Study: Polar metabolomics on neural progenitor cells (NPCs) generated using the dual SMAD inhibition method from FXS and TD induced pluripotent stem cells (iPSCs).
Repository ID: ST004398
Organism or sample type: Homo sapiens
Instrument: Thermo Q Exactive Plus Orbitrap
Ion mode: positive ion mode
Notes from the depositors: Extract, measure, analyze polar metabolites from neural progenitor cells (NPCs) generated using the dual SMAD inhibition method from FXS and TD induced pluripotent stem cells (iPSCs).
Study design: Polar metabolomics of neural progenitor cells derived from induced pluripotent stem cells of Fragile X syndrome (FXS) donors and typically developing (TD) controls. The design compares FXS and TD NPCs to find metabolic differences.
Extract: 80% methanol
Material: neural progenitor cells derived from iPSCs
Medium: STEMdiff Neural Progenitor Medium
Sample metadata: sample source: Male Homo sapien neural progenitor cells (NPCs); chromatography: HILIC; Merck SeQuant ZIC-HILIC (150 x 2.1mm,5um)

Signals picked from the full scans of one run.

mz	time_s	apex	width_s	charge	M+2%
96.922	464	1.0e5	30	-	-
145.050	464	1.0e5	7	-	-
148.060	464	9.7e4	21	-	-
152.983	464	8.9e4	21	-	-
158.981	464	8.0e4	26	-	-
171.076	464	7.3e4	10	-	-
398.058	464	7.0e4	6	-	-
232.169	464	7.0e4	24	-	-
190.082	464	6.2e4	14	-	-
135.081	464	5.5e4	51	-	-
162.076	465	5.3e5	11	-	-
192.050	465	3.3e5	10	-	-
250.086	465	3.1e5	11	-	-
330.102	465	2.7e5	4	-	-
174.040	465	2.1e5	21	-	-
220.118	465	2.0e5	17	-	-
384.089	465	1.5e5	9	-	-
330.139	465	1.4e5	10	-	-
76.040	465	1.3e5	57	-	-
190.035	465	1.2e5	27	-	-
193.134	465	1.2e5	36	-	-
352.117	465	1.1e5	6	-	-
118.069	465	9.4e4	11	-	-
269.211	465	9.3e4	34	-	-
186.076	465	7.6e4	61	-	-
173.165	465	7.5e4	54	-	-
328.114	466	3.9e5	8	-	-
277.199	466	3.6e5	56	-	-
349.117	466	2.9e5	20	-	-
98.060	466	2.8e5	14	-	-
305.069	466	2.3e5	7	-	-
592.300	466	2.3e5	31	-	-
283.075	466	2.2e5	6	-	-
306.030	466	2.2e5	7	-	-
311.164	466	1.9e5	7	-	-
323.000	466	1.8e5	6	-	-
158.081	466	1.6e5	10	-	-
183.102	466	1.6e5	61	-	-
182.033	466	1.5e5	9	-	-
143.082	466	1.5e5	6	-	-
157.134	466	1.4e5	64	-	-
286.140	466	1.3e5	6	-	-
194.102	466	1.2e5	6	-	-
167.107	466	9.8e4	66	-	-
153.102	466	9.4e4	10	-	-
260.171	466	8.0e4	10	-	-
190.071	466	5.3e4	9	-	-
174.076	466	5.2e4	19	-	-
89.108	468	6.4e5	11	-	-
219.134	468	6.3e5	10	-	-
391.101	468	5.7e5	8	-	-
332.095	468	3.2e5	7	-	-
148.097	468	2.7e5	13	-	-
401.214	468	2.6e5	9	-	-
284.197	468	2.3e5	6	-	-
193.095	468	2.0e5	7	-	-
402.133	468	1.9e5	6	-	-
402.094	468	1.9e5	7	-	-
199.108	468	1.4e5	13	-	-
233.036	469	6.4e5	10	-	-
250.051	469	4.5e5	7	-	-
241.029	469	3.8e5	8	-	-
385.003	469	2.8e5	20	-	-
161.092	469	1.8e5	7	-	-
180.062	469	1.5e5	7	-	-
210.196	469	1.4e5	6	-	-
73.085	469	1.2e5	10	-	-
239.128	469	1.1e5	16	-	-
335.094	471	6.5e5	10	-	-
380.151	471	3.6e5	6	-	-
314.138	471	3.1e5	7	-	-
195.088	471	2.4e5	154	-	-
375.198	471	2.2e5	13	-	-
232.043	471	2.1e5	20	-	-
132.819	472	6.7e5	6	-	-
131.341	472	6.1e5	6	-	-
233.063	472	5.1e5	8	-	-
198.043	472	3.5e5	7	-	-
200.184	472	3.3e5	382	-	-
214.067	472	2.8e5	11	-	-
136.048	472	2.7e5	17	-	-
100.040	472	1.9e5	30	-	-
97.992	472	1.7e5	18	-	-
89.080	472	1.7e5	16	-	-
343.164	473	4.0e5	14	-	-
75.100	473	2.8e5	28	-	-
87.056	473	2.3e5	14	-	-
326.149	473	2.2e5	6	-	-
87.079	475	5.3e5	8	-	-
115.050	475	4.2e5	11	-	-
88.113	475	4.1e5	31	-	-
154.059	475	3.8e5	11	-	-
72.056	475	3.7e5	14	-	-
338.050	475	3.6e5	8	-	-
132.446	475	3.5e5	11	-	-
139.018	475	3.3e5	17	-	-
388.342	475	2.2e5	16	-	-
89.071	475	1.9e5	18	-	-
259.107	476	3.9e5	13	-	-
116.107	476	1.9e5	55	-	-
389.179	478	4.3e5	13	-	-
161.096	478	2.5e5	14	-	-
283.110	478	2.4e5	11	-	-
172.133	478	1.9e5	151	-	-
91.030	478	1.7e5	30	-	-
237.164	478	1.3e5	33	-	-
194.077	479	4.3e5	10	-	-
361.087	479	3.1e5	11	-	-
446.159	479	2.1e5	17	-	-
284.080	480	5.3e5	16	-	-
130.063	480	5.1e5	8	-	-
126.055	480	2.2e5	40	-	-
101.108	480	1.9e5	7	-	-
405.209	482	5.8e5	11	-	-
340.153	482	2.3e5	8	-	-
190.107	482	2.0e5	8	-	-
206.048	482	1.8e5	7	-	-
213.072	482	1.8e5	6	-	-
192.138	482	1.6e5	7	-	-
75.056	482	1.1e5	8	-	-
370.052	483	2.4e5	7	-	-
165.051	485	2.1e5	10	-	-
163.133	485	1.9e5	8	-	-
218.150	485	1.8e5	7	-	-
133.101	485	1.7e5	8	-	-
407.269	485	1.7e5	7	-	-
107.049	486	3.7e5	42	-	-
339.264	486	1.8e5	21	-	-
172.112	486	1.4e5	7	-	-
136.087	488	2.2e5	6	-	-
225.054	489	5.7e5	7	-	-
278.065	489	5.3e5	11	-	-
73.790	489	4.2e5	6	-	-
229.118	489	3.9e5	10	-	-
372.319	489	2.8e5	178	-	-
178.123	489	2.4e5	10	-	-
156.073	489	2.1e5	10	-	-
130.061	490	6.5e5	10	-	-
146.214	490	6.4e5	8	-	-
125.071	490	5.3e5	25	-	-
84.050	490	2.8e5	13	-	-
95.013	490	2.7e5	15	-	-
367.149	490	2.5e5	13	-	-
112.023	490	2.3e5	8	-	-
220.118	490	2.3e5	30	-	-
133.058	490	2.2e5	17	-	-
85.052	490	2.2e5	15	-	-
85.042	492	4.5e5	13	-	-
708.079	492	3.1e5	14	-	-
193.122	492	2.4e5	105	-	-
130.775	493	6.0e5	13	-	-
542.068	493	5.9e5	8	-	-
129.332	493	5.6e5	15	-	-
156.065	493	5.1e5	15	-	-
85.052	493	3.8e5	10	-	-
564.050	493	3.5e5	10	-	-
358.164	493	3.0e5	14	-	-
92.017	493	2.9e5	13	-	-
461.184	493	2.6e5	13	-	-
82.066	493	1.8e5	10	-	-
112.040	495	6.3e5	13	-	-
130.773	495	4.6e5	13	-	-
210.072	495	3.1e5	20	-	-
79.042	495	2.4e5	15	-	-
213.048	495	2.0e5	13	-	-
147.021	496	6.6e5	13	-	-
130.004	496	5.8e5	13	-	-
293.145	496	4.2e5	10	-	-
130.031	496	3.0e5	14	-	-
337.097	497	4.1e5	11	-	-
244.165	497	2.9e5	18	-	-
136.087	497	2.1e5	24	-	-
389.178	497	2.0e5	8	-	-
130.063	499	3.7e5	6	-	-
194.117	499	2.2e5	20	-	-
145.097	499	1.9e5	8	-	-
250.051	500	2.8e5	8	-	-
166.086	500	2.4e5	21	-	-
177.025	502	3.3e5	7	-	-
151.097	502	2.6e5	20	-	-
381.079	502	2.5e5	8	-	-
112.087	502	2.4e5	20	-	-
495.101	502	2.3e5	10	-	-
228.232	502	2.0e5	25	-	-
242.175	502	1.9e5	59	-	-
117.066	502	1.9e5	11	-	-
117.103	502	1.8e5	23	-	-
143.082	502	1.5e5	16	-	-
98.060	502	1.2e5	10	-	-
349.117	502	1.1e5	14	-	-
175.098	502	9.6e4	14	-	-
116.034	503	4.3e5	8	-	-
212.053	503	4.2e5	7	-	-
235.129	503	3.7e5	10	-	-
112.051	503	2.9e5	13	-	-
144.066	503	2.6e5	18	-	-
344.066	503	2.2e5	8	-	-
407.269	503	2.1e5	16	-	-
476.129	503	2.0e5	6	-	-
193.122	503	1.9e5	16	-	-
125.038	503	1.8e5	11	-	-
415.143	503	1.8e5	10	-	-
132.089	503	1.4e5	14	-	-
111.075	503	1.3e5	17	-	-
163.075	503	1.2e5	16	-	-
279.101	503	1.0e5	13	-	-
352.055	504	6.1e5	14	-	-
84.081	504	2.3e5	17	-	-
284.196	504	1.7e5	13	-	-
233.077	504	1.6e5	8	-	-
120.081	504	1.6e5	14	-	-
141.051	504	1.4e5	14	-	-
374.036	504	1.3e5	8	-	-
387.198	504	1.3e5	7	-	-
128.107	504	1.3e5	13	-	-
199.108	504	1.3e5	13	-	-
348.071	504	1.2e5	11	-	-
220.133	504	1.2e5	13	-	-
123.067	504	1.0e5	13	-	-
84.056	504	9.5e4	8	-	-
127.050	504	8.5e4	10	-	-
72.045	504	7.6e4	13	-	-
166.065	504	7.0e4	11	-	-
276.155	506	2.2e5	7	-	-
329.193	506	1.9e5	14	-	-
97.040	506	1.6e5	18	-	-
89.080	506	1.5e5	16	-	-
85.077	506	1.5e5	18	-	-
681.118	506	1.4e5	10	-	-
408.050	506	1.4e5	11	-	-
237.164	506	1.3e5	13	-	-
412.138	506	1.1e5	10	-	-
148.097	506	9.8e4	8	-	-
167.093	506	9.0e4	7	-	-
270.316	506	7.5e4	10	-	-
106.087	506	7.1e4	8	-	-
239.128	506	6.8e4	11	-	-
659.139	507	6.0e5	11	1	-
222.116	507	3.1e5	18	-	-
139.018	507	3.0e5	16	-	-
348.043	507	2.5e5	16	-	-
653.123	507	1.9e5	10	-	-
134.071	507	1.5e5	14	-	-
311.164	507	1.1e5	16	-	-
193.133	507	1.0e5	11	-	-
149.096	507	9.4e4	6	-	-
560.471	507	9.1e4	7	-	-
150.103	507	8.4e4	8	-	-
675.106	507	7.7e4	8	-	-
156.102	507	4.7e4	7	-	-
128.071	509	6.0e5	14	-	-
334.106	509	2.2e5	8	-	-
245.059	509	1.9e5	10	-	-
82.066	509	1.2e5	7	-	-
398.232	509	1.1e5	13	-	-
161.111	509	8.7e4	11	-	-
162.022	510	3.9e5	10	-	-
77.022	510	3.0e5	11	-	-
290.080	510	2.2e5	10	-	-
76.021	510	2.1e5	11	-	-
291.064	510	2.0e5	11	-	-
172.116	510	1.7e5	13	-	-
142.032	510	1.7e5	10	-	-
100.022	510	1.5e5	11	-	-
305.480	510	1.4e5	10	-	-
361.172	510	1.2e5	8	-	-
380.241	510	1.1e5	10	-	-
280.162	510	9.5e4	10	-	-
148.087	510	9.1e4	10	-	-
213.094	510	8.5e4	10	-	-
240.142	510	8.3e4	13	-	-
154.017	511	4.2e5	10	-	-
386.068	511	3.7e5	11	-	-
519.179	511	3.6e5	11	1	-
301.187	511	2.1e5	10	-	-
178.123	511	2.0e5	10	-	-
194.084	511	2.0e5	20	-	-
202.180	511	1.9e5	16	-	-
339.264	511	1.9e5	14	-	-
100.040	511	1.8e5	18	-	-
105.068	511	1.6e5	11	-	-
639.142	511	1.3e5	8	-	-
154.097	511	1.2e5	13	-	-
163.098	511	1.2e5	14	-	-
213.160	511	1.1e5	13	-	-
214.099	511	1.1e5	13	-	-
178.107	511	8.4e4	8	-	-
252.107	513	4.4e5	10	-	-
227.114	513	2.7e5	8	-	-
180.062	513	1.6e5	6	-	-
73.077	513	1.5e5	6	-	-
568.185	513	1.5e5	11	-	-
84.042	513	1.3e5	11	-	-
101.060	513	1.2e5	13	-	-
208.100	513	1.1e5	10	-	-
161.082	513	6.8e4	7	-	-
119.086	514	3.4e5	124	-	-
266.123	514	2.6e5	7	-	-
384.115	514	2.5e5	7	-	-
391.193	514	2.0e5	6	-	-
122.081	514	2.0e5	17	-	-
152.049	514	1.5e5	6	-	-
108.056	514	1.1e5	16	-	-
239.106	516	2.3e5	21	-	-
115.087	516	1.3e5	18	-	-
238.045	517	5.7e5	6	-	-
85.029	517	4.1e5	10	-	-
131.034	517	3.2e5	10	-	-
421.111	520	5.4e5	7	-	-
198.053	520	4.4e5	7	-	-
184.682	520	4.0e5	18	-	-
91.784	521	3.7e5	15	-	-
132.102	523	6.1e5	44	-	-
263.054	523	4.0e5	38	-	-
80.973	523	3.1e5	15	-	-
166.026	526	5.8e5	17	-	-
561.193	526	5.5e5	8	-	-
183.468	526	4.0e5	15	-	-
265.080	526	4.0e5	16	-	-
652.726	526	3.8e5	10	-	-
469.657	527	6.5e5	14	-	-
116.034	528	3.9e5	13	-	-
405.095	528	3.0e5	13	-	-
71.073	528	2.5e5	15	-	-
297.588	530	4.8e5	11	-	-
74.024	530	2.8e5	8	-	-
379.122	530	2.6e5	6	-	-
97.992	530	2.3e5	7	-	-
286.591	531	5.7e5	13	-	-
513.139	531	3.4e5	7	-	-
339.080	533	2.7e5	8	-	-
491.157	533	2.2e5	10	-	-
336.140	534	3.8e5	10	-	-
171.076	534	2.4e5	43	-	-
284.032	535	3.7e5	11	-	-
264.054	535	1.9e5	21	-	-
91.030	535	9.2e4	88	-	-
358.122	537	2.9e5	7	-	-
238.092	537	1.9e5	9	-	-
228.037	537	1.9e5	9	-	-
292.103	537	7.9e4	14	-	-
611.102	538	2.9e5	6	-	-
450.018	538	2.0e5	7	-	-
220.118	538	1.7e5	18	-	-
401.140	538	1.6e5	8	-	-
128.082	538	7.9e4	24	-	-
264.047	540	4.2e5	37	-	-
310.113	540	2.6e5	13	-	-
123.067	540	1.5e5	36	-	-
184.112	540	1.2e5	7	-	-
105.070	540	9.6e4	7	-	-
126.092	540	7.4e4	17	-	-
417.091	541	3.3e5	13	-	-
308.064	541	3.0e5	11	-	-
237.996	541	1.6e5	11	-	-
134.081	541	1.2e5	14	-	-
158.118	541	1.0e5	17	-	-
166.064	541	9.6e4	23	-	-
182.092	541	9.0e4	16	-	-
175.090	541	8.9e4	17	-	-
213.094	541	8.2e4	28	-	-
154.086	541	7.8e4	244	-	-
112.051	543	6.7e5	16	-	-
431.072	543	4.2e5	11	-	-
340.028	543	3.9e5	20	-	-
445.060	543	3.5e5	9	-	-
455.075	543	2.2e5	10	-	-
519.127	543	2.2e5	11	-	-
275.039	543	1.5e5	11	-	-
194.032	543	1.5e5	10	-	-
133.061	543	1.2e5	20	-	-
128.144	543	8.6e4	55	-	-
437.065	543	8.3e4	10	-	-
483.045	544	1.7e5	9	-	-
634.114	544	1.6e5	6	-	-
250.086	544	1.5e5	60	-	-
195.016	544	1.0e5	9	-	-
398.232	544	9.1e4	108	-	-
111.075	544	7.6e4	26	-	-
158.045	544	7.5e4	7	-	-
508.171	544	7.2e4	6	-	-
101.035	544	7.2e4	13	-	-
290.020	545	6.6e5	11	-	-
819.124	545	3.7e5	10	-	-
616.045	545	3.2e5	9	-	-
213.040	545	2.8e5	10	-	-
172.072	545	2.1e5	17	-	-
136.048	545	1.4e5	14	-	-
107.061	545	1.4e5	20	-	-
415.122	545	1.1e5	6	-	-
211.096	545	9.8e4	14	-	-
642.108	545	9.5e4	6	-	-
249.999	545	9.4e4	11	-	-
97.029	545	9.1e4	11	-	-
340.268	545	7.9e4	20	-	-
134.118	545	7.1e4	11	-	-
129.139	545	5.9e4	14	-	-
96.045	547	2.8e5	14	-	-
139.018	547	2.6e5	34	-	-
625.115	547	2.3e5	9	-	-
